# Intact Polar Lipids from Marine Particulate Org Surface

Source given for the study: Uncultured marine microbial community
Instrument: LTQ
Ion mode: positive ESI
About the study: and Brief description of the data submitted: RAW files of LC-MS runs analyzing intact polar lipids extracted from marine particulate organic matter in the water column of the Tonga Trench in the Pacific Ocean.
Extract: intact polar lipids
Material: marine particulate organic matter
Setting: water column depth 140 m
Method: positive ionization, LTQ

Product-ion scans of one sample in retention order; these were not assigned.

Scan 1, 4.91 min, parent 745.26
strong (>30%): 565.2200 727.3997 311.1608 285.2214 547.4911 337.2026 639.3926 709.5030 579.4277
medium (5-30%): 653.3988 313.2964 564.5101 726.7108 657.4573 667.4388 561.4171 566.2784 621.4227 597.3668 409.3039 371.3017 487.3682

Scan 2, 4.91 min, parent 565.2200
strong (>30%): 547.5176 311.2290
medium (5-30%): 473.3807 491.3079 337.1408 237.1802 309.2045 263.1732
weak (<5%): 161.1559 217.0357 297.3576

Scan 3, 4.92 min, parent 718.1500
strong (>30%): 285.2079 539.1235 311.2379 521.5002
medium (5-30%): 538.1833 700.8347
weak (<5%): 683.4188

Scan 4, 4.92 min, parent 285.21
strong (>30%): 229.2137 95.0227 109.0612 211.1282 123.0823
medium (5-30%): 81.0377 137.0655 97.0518 111.0106 103.0034 89.0322 193.2005 85.0748
weak (<5%): 83.0989 151.0632 99.0320 116.9924

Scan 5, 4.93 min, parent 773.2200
strong (>30%): 755.3538 579.4589 639.3839
medium (5-30%): 737.3959 681.3074 561.4066 695.4069 597.3959 657.4971 621.3845 469.3414 487.3594 371.3199 427.2272 547.3766 409.2109 677.3084 529.2621 381.2048 425.3317
weak (<5%): 353.2301 663.4655

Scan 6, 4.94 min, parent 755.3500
strong (>30%): 737.4332 639.3795 579.4538
medium (5-30%): 695.4781 663.4293 621.3698 561.2567 389.1774 329.3408 677.4284 547.3697 345.1785 523.3007 371.3487 505.4056
weak (<5%): 427.2924 487.3669 377.2529 413.4172 469.3854 529.3034 261.1866

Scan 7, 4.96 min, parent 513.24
strong (>30%): 498.1787 469.2707 499.2018 485.2632
medium (5-30%): 470.2811 486.2119 513.2441 454.2267 483.1579 484.3449

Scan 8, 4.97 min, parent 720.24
strong (>30%): 540.0455 285.2053 311.2207 539.0477 286.2680 312.3099
medium (5-30%): 522.4446 701.6638 521.5264 700.4972 538.2664
weak (<5%): 684.5700

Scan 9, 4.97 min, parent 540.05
strong (>30%): 311.2581 285.1669 522.4949 521.4501 312.2908
medium (5-30%): 286.2100 211.1491 229.1817 237.1120 212.1370
weak (<5%): 230.1497

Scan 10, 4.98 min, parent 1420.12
strong (>30%): 718.1493 521.4908
medium (5-30%): 538.7911 539.5127 700.8903
weak (<5%): 699.8929

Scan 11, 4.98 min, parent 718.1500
strong (>30%): 539.0692 285.1382 311.3009 521.5888
medium (5-30%): 539.7677 700.3834 701.0344 237.2760 642.4379 674.0785
weak (<5%): 537.4256

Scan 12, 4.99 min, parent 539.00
strong (>30%): 521.3779 311.1469 285.2867 519.3868
medium (5-30%): 520.4280 229.1692 211.1389 510.2976 255.1103 509.1608 309.2907 501.3391 237.1755
weak (<5%): 511.2209 445.4960 283.1091 537.3568 325.1954 494.3177 506.3416 282.0622 281.2931
